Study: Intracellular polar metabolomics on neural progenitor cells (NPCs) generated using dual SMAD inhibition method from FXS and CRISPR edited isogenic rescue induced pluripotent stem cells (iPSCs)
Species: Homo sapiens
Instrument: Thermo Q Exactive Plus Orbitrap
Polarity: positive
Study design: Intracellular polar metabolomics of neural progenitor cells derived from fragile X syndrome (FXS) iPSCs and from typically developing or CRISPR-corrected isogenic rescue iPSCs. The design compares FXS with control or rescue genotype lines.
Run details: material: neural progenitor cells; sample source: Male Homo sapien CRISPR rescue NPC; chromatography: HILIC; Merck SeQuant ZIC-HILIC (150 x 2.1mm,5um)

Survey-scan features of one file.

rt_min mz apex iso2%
12.49 150.055 6.9e4 -
12.49 166.050 6.6e4 -
12.49 212.105 6.0e4 -
12.51 258.061 6.1e5 -
12.51 194.045 5.0e5 -
12.51 212.055 3.7e5 -
12.51 240.050 1.8e5 -
12.51 988.879 1.8e5 -
12.51 988.293 1.4e5 -
12.51 468.182 8.9e4 -
12.51 555.147 8.9e4 -
12.51 400.054 8.6e4 -
12.51 687.109 5.9e4 -
12.51 287.123 5.4e4 -
12.51 97.040 5.0e4 -
12.51 239.149 4.4e4 -
12.54 360.032 3.8e5 -
12.54 988.527 2.6e5 -
12.54 933.552 1.7e5 -
12.54 988.820 1.6e5 -
12.54 933.721 1.5e5 -
12.54 196.097 7.2e4 -
12.54 182.092 6.0e4 -
12.56 366.040 1.3e5 -
12.56 401.049 1.1e5 -
12.56 222.116 1.1e5 -
12.56 442.022 6.9e4 -
12.56 222.076 6.3e4 -
12.56 85.029 6.0e4 -
12.56 136.056 5.6e4 -
12.56 282.119 4.9e4 -
12.56 116.127 4.8e4 -
12.59 988.350 1.6e5 -
12.59 136.067 9.3e4 -
12.59 178.086 5.9e4 -
12.59 147.055 4.4e4 -
12.61 933.774 1.2e5 -
12.61 105.106 7.0e4 -
12.61 225.123 5.8e4 -
12.61 218.081 5.8e4 -
12.61 220.133 5.8e4 -
12.61 194.081 5.7e4 -
12.63 105.045 6.0e4 -
12.66 180.138 7.3e4 -
12.66 207.113 5.3e4 -
12.68 779.882 1.4e5 -
12.68 119.086 9.6e4 -
12.71 714.725 3.1e5 -
12.71 714.808 2.8e5 -
12.71 192.102 9.8e4 -
12.71 136.056 6.6e4 -
12.71 161.092 5.9e4 -
12.75 779.608 2.4e5 -
12.75 714.389 1.5e5 -
12.75 857.568 7.9e4 -
12.75 198.080 7.3e4 -
12.75 72.045 5.7e4 -
12.75 100.051 4.8e4 -
12.78 91.054 1.0e5 -
12.78 136.067 9.5e4 -
12.78 180.102 6.9e4 -
12.78 147.084 5.3e4 -
12.78 177.066 4.7e4 -
12.80 714.641 2.8e5 -
12.80 779.426 1.6e5 -
12.80 779.790 1.4e5 -
12.80 779.974 9.1e4 -
12.80 239.102 6.2e4 -
12.80 156.138 5.5e4 -
12.80 120.091 4.9e4 -
12.80 311.944 4.7e4 -
12.83 714.475 1.9e5 -
12.83 714.557 1.9e5 -
12.83 136.056 7.7e4 -
12.83 101.116 4.0e4 -
12.85 779.517 3.1e5 -
12.85 231.181 5.0e4 -
12.85 133.101 5.0e4 -
12.85 111.064 5.0e4 -
12.85 282.119 4.9e4 -
12.85 97.048 4.4e4 -
12.85 235.107 3.9e4 -
12.87 118.091 9.1e4 -
12.87 224.092 7.2e4 -
12.87 256.983 5.9e4 -
12.87 268.080 5.7e4 -
12.87 156.149 5.6e4 -
12.90 176.070 4.9e4 -
12.92 779.699 1.5e5 -
12.92 715.058 1.5e5 -
12.92 298.197 8.6e4 -
12.92 250.176 4.9e4 -
12.92 188.139 4.2e4 -
12.95 218.984 7.9e4 -
12.95 201.972 7.5e4 -
12.95 89.060 6.1e4 -
12.97 220.133 5.9e4 -
12.97 259.190 5.7e4 -
12.97 127.050 5.2e4 -
12.97 214.107 4.6e4 -
12.99 158.092 3.2e5 -
12.99 254.092 7.0e4 -
12.99 131.129 6.3e4 -
12.99 165.070 3.7e4 -
13.02 130.098 5.8e5 -
13.02 70.066 5.1e5 -
13.02 219.109 3.2e5 -
13.02 197.101 2.0e5 -
13.02 247.176 8.8e4 -
13.02 157.108 7.4e4 -
13.02 237.081 5.8e4 -
13.04 176.116 3.5e5 -
13.04 238.114 1.3e5 -
13.04 292.186 1.3e5 -
13.04 219.083 5.9e4 -
13.04 215.139 5.4e4 -
13.04 81.034 5.1e4 -
13.04 186.196 4.3e4 -
13.07 156.138 6.6e4 -
13.07 168.102 6.2e4 -
13.07 118.090 5.9e4 -
13.07 221.017 5.9e4 -
13.07 179.118 5.2e4 -
13.07 270.097 4.1e4 -
13.09 91.054 8.6e4 -
13.09 241.118 7.3e4 -
13.09 110.073 5.4e4 -
13.09 148.116 4.8e4 -
13.09 237.164 4.8e4 -
13.09 120.091 4.7e4 -
13.11 229.166 1.2e5 -
13.11 119.086 9.5e4 -
13.11 72.045 6.5e4 -
13.11 175.086 6.2e4 -
13.11 132.089 5.4e4 -
13.11 113.035 4.5e4 -
13.14 136.056 8.5e4 -
13.14 250.118 6.2e4 -
13.16 428.036 7.6e4 -
13.16 203.223 5.5e4 -
13.16 313.176 4.3e4 -
13.19 168.138 5.1e4 -
13.19 147.055 4.1e4 -
13.21 136.067 8.8e4 -
13.21 105.106 8.0e4 -
13.21 143.118 5.4e4 -
13.21 198.112 5.3e4 -
13.21 253.118 4.8e4 -
13.23 142.948 6.9e4 -
13.23 105.045 6.4e4 -
13.23 120.066 5.7e4 -
13.23 99.044 4.8e4 -
13.26 127.087 5.1e5 -
13.26 239.106 6.9e4 -
13.26 177.066 5.2e4 -
13.26 87.056 4.5e4 -
13.28 87.045 5.8e4 -
13.28 167.154 4.1e4 -
13.31 239.149 7.4e4 -
13.31 137.984 4.5e4 -
13.33 100.051 7.4e4 -
13.33 156.149 6.0e4 -
13.35 119.085 1.1e5 -
13.35 88.079 8.0e4 -
13.35 118.091 6.5e4 -
13.35 140.082 5.3e4 -
13.35 271.111 4.2e4 -
13.35 212.105 4.0e4 -
13.35 182.129 3.9e4 -
13.35 316.190 3.8e4 -
13.38 127.087 5.4e5 -
13.38 203.006 2.1e5 -
13.38 136.067 9.6e4 -
13.38 271.128 5.6e4 -
13.38 84.012 5.1e4 -
13.38 272.185 4.7e4 -
13.38 89.055 4.5e4 -
13.38 162.103 4.5e4 -
13.40 94.045 7.8e4 -
13.40 268.080 6.1e4 -
13.40 177.095 5.5e4 -
13.40 152.082 5.3e4 -
13.40 178.134 4.9e4 -
13.43 268.127 7.6e4 -
13.43 214.107 6.8e4 -
13.43 147.055 4.8e4 -
13.45 383.217 4.6e4 -
13.45 147.084 4.5e4 -
13.47 287.123 6.4e4 -
13.47 145.063 5.7e4 -
13.47 174.076 5.2e4 -
13.50 172.133 5.7e4 -
13.50 195.076 5.5e4 -
13.50 203.081 5.1e4 -
13.50 235.107 4.1e4 -
13.52 126.103 2.9e5 -
13.52 193.122 4.7e4 -
13.52 172.112 4.6e4 -
13.55 119.086 1.1e5 -
13.55 183.076 6.1e4 -
13.55 182.165 5.5e4 -
13.55 194.093 4.6e4 -
13.55 240.142 4.1e4 -
13.57 205.004 3.8e4 -
13.60 137.071 1.8e5 -
13.60 220.925 7.0e4 -
13.60 324.217 6.1e4 -
13.60 112.095 5.8e4 -
13.60 360.149 5.5e4 -
13.60 83.086 5.1e4 -
13.60 84.012 5.0e4 -
13.60 110.073 4.6e4 -
13.60 96.958 4.2e4 -
13.62 91.055 1.1e5 -
13.62 88.073 1.0e5 -
13.62 105.099 9.8e4 -
13.62 136.056 9.3e4 -
13.62 118.082 8.6e4 -
13.62 114.078 5.1e4 -
13.62 192.138 4.6e4 -
13.64 268.146 6.0e4 -
13.64 116.127 5.9e4 -
13.67 127.087 5.3e5 -
13.67 165.113 5.7e4 -
13.67 282.119 5.1e4 -
13.67 156.077 4.9e4 -
13.67 105.074 3.9e4 -
13.69 184.108 6.5e4 -
13.69 194.081 6.0e4 -
13.69 180.044 5.8e4 -
13.69 259.950 5.5e4 -
13.69 137.984 5.1e4 -
13.72 174.076 5.7e4 -
13.72 168.138 4.3e4 -
13.74 118.090 6.5e4 -
13.74 222.076 5.6e4 -
13.74 122.097 5.0e4 -
13.74 127.050 4.9e4 -
13.74 259.128 4.8e4 -
13.76 119.085 1.1e5 -
13.76 252.163 8.0e4 -
13.76 197.128 6.3e4 -
13.76 186.112 4.8e4 -
13.79 105.106 7.8e4 -
13.79 113.035 5.0e4 -
13.79 142.134 5.0e4 -
13.79 203.081 4.0e4 -
13.79 250.176 3.9e4 -
13.81 239.106 8.1e4 -
13.81 164.057 4.9e4 -
13.81 709.934 4.6e4 -
13.81 270.096 3.7e4 -
13.84 91.055 1.1e5 -
13.84 236.112 6.0e4 -
13.84 269.211 5.3e4 -
13.84 167.154 5.3e4 -
13.84 351.937 5.2e4 -
13.84 182.129 4.9e4 -
13.84 116.118 4.5e4 -
13.84 174.112 4.4e4 -
13.86 225.123 5.3e4 -
13.86 83.086 4.8e4 -
13.88 79.042 6.7e4 -
13.88 96.958 5.2e4 -
13.88 183.076 5.2e4 -
13.88 158.117 4.5e4 -
13.91 126.103 3.2e5 -
13.91 145.062 4.8e4 -
13.91 172.112 4.6e4 -
13.91 137.107 4.5e4 -
13.93 175.144 2.2e5 -
13.93 91.095 2.1e5 -
13.93 146.137 7.8e4 -
13.93 134.118 5.6e4 -
13.93 148.108 5.3e4 -
13.93 192.138 4.8e4 -
13.93 255.155 4.8e4 -
13.93 186.196 4.6e4 -
13.93 133.079 3.9e4 -
13.96 278.995 7.1e4 -
13.96 239.160 6.7e4 -
13.96 266.123 6.6e4 -
13.96 230.139 6.4e4 -
13.96 118.091 6.0e4 -
13.96 222.076 4.7e4 -
13.96 188.139 4.2e4 -
13.98 141.051 4.2e5 -
13.98 195.076 6.0e4 -
13.98 85.029 5.3e4 -
13.98 168.138 5.0e4 -
13.98 180.138 4.4e4 -
13.98 178.134 4.4e4 -
13.98 180.044 4.0e4 -
14.00 150.112 5.1e4 -
14.03 105.074 6.7e4 -
14.03 250.119 6.6e4 -
14.05 210.076 6.2e4 -
14.05 142.123 6.2e4 -
14.05 365.207 3.9e4 -
14.08 169.133 5.5e4 -
14.08 176.070 5.4e4 -
14.08 184.108 4.6e4 -
14.08 120.972 4.2e4 -
14.08 135.092 4.0e4 -
14.10 167.093 6.4e4 -
14.10 206.067 5.6e4 -
14.10 95.086 5.1e4 -
14.10 259.128 4.9e4 -
14.10 128.090 4.4e4 -
14.10 360.149 4.3e4 -
14.10 147.055 4.1e4 -
14.10 270.097 4.1e4 -
14.12 127.050 5.7e4 -
14.12 148.087 4.7e4 -
14.15 71.069 4.9e4 -
14.17 141.121 6.1e4 -
14.17 282.119 5.7e4 -
14.17 148.116 3.9e4 -
14.20 219.105 7.2e4 -
14.20 240.142 5.2e4 -
14.22 127.087 5.6e5 -
14.22 271.128 6.6e4 -
14.22 103.087 5.2e4 -
14.22 205.086 4.0e4 -
14.24 119.086 1.2e5 -
14.24 94.045 8.3e4 -
14.24 268.059 5.7e4 -
14.24 165.070 5.2e4 -
14.24 175.108 5.1e4 -
14.24 132.089 4.9e4 -
14.24 116.118 4.4e4 -
14.27 122.097 4.2e4 -
14.29 136.067 9.5e4 -
14.29 118.091 6.6e4 -
14.29 212.139 5.9e4 -
14.29 190.086 5.2e4 -
14.29 218.081 4.9e4 -
14.29 182.129 4.2e4 -
14.32 72.045 6.8e4 -
14.32 123.060 6.0e4 -
14.32 81.034 5.3e4 -
14.32 270.097 3.7e4 -
14.32 103.956 3.7e4 -
14.34 147.068 5.7e4 -
14.34 105.045 5.1e4 -
14.34 255.155 4.0e4 -
14.36 180.044 5.5e4 -
14.36 87.044 5.3e4 -
14.36 120.066 5.3e4 -
14.39 128.082 4.9e4 -
14.39 174.076 4.9e4 -
14.39 178.134 4.3e4 -
14.41 91.054 9.6e4 -
14.41 198.124 5.8e4 -
14.41 206.067 5.2e4 -
14.41 268.245 4.0e4 -
14.44 126.103 3.2e5 -
14.44 239.106 8.5e4 -
14.44 134.118 5.7e4 -
14.44 272.185 4.8e4 -
14.44 274.994 4.6e4 -
14.44 140.034 4.4e4 -
14.46 119.085 1.0e5 -
14.46 225.123 5.7e4 -
14.46 189.160 5.0e4 -
14.46 127.032 4.3e4 -
14.46 215.158 4.1e4 -
14.46 212.212 3.7e4 -
14.48 360.150 5.3e4 -
14.48 135.092 4.1e4 -
14.48 201.160 3.4e4 -
14.51 105.106 8.4e4 -
14.51 145.062 6.2e4 -
14.51 168.138 5.5e4 -
14.51 175.108 4.1e4 -
14.51 246.097 3.8e4 -
14.53 235.107 5.6e4 -
14.53 222.076 5.5e4 -
14.53 184.108 5.4e4 -
14.53 154.097 4.8e4 -
14.53 188.176 3.6e4 -
14.56 88.073 8.8e4 -
14.56 196.097 6.3e4 -
14.56 198.112 4.9e4 -
14.56 149.060 4.1e4 -
14.58 146.980 6.1e5 -
14.58 96.958 4.3e4 -
14.58 148.116 4.2e4 -
14.61 157.988 4.1e4 -
14.63 127.087 5.5e5 -
14.63 126.103 2.8e5 -
14.63 168.113 6.7e4 -
14.63 113.035 5.4e4 -
14.63 132.089 4.2e4 -
14.63 81.070 4.1e4 -
14.65 136.056 6.8e4 -
14.65 175.086 5.2e4 -
14.68 119.086 1.0e5 -
14.68 268.060 5.9e4 -
14.70 146.980 6.4e5 -
